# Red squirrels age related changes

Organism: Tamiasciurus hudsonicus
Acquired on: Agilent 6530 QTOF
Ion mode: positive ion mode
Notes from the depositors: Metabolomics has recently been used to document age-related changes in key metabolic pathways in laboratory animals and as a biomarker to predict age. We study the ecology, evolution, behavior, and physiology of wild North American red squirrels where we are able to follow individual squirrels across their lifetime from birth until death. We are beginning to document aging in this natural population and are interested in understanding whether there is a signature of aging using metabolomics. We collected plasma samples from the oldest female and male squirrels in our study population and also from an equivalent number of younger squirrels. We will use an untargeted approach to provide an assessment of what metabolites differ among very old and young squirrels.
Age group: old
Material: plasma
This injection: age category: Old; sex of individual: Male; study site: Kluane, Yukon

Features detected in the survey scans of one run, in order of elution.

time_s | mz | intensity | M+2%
1366 | 650.441 | 6.8e3 | -
1366 | 449.330 | 6.1e3 | -
1366 | 309.242 | 5.9e3 | -
1366 | 664.428 | 5.2e3 | 39
1366 | 434.790 | 5.0e3 | -
1366 | 570.360 | 4.9e3 | -
1366 | 267.267 | 4.7e3 | -
1366 | 708.430 | 4.6e3 | -
1366 | 566.331 | 4.6e3 | -
1366 | 444.317 | 4.5e3 | -
1366 | 591.450 | 3.9e3 | -
1366 | 874.576 | 3.5e3 | -
1366 | 449.223 | 3.5e3 | -
1366 | 465.337 | 3.4e3 | -
1366 | 603.427 | 3.4e3 | -
1366 | 704.450 | 3.2e3 | -
1366 | 808.568 | 3.2e3 | -
1366 | 283.262 | 3.1e3 | -
1366 | 619.452 | 3.0e3 | -
1366 | 471.318 | 3.0e3 | -
1367 | 467.309 | 1.7e4 | -
1367 | 362.191 | 1.5e4 | -
1367 | 376.171 | 1.2e4 | -
1367 | 463.341 | 1.1e4 | -
1367 | 519.341 | 8.7e3 | -
1367 | 479.343 | 8.0e3 | -
1367 | 330.165 | 7.9e3 | -
1367 | 445.328 | 7.1e3 | -
1367 | 335.253 | 6.5e3 | -
1367 | 363.195 | 6.3e3 | -
1367 | 303.226 | 6.2e3 | -
1367 | 611.424 | 6.1e3 | -
1367 | 461.328 | 6.0e3 | -
1367 | 647.442 | 5.2e3 | -
1367 | 491.353 | 4.7e3 | -
1367 | 507.363 | 4.7e3 | -
1367 | 316.231 | 4.3e3 | -
1367 | 367.285 | 4.1e3 | -
1367 | 559.384 | 4.0e3 | -
1367 | 459.330 | 3.9e3 | -
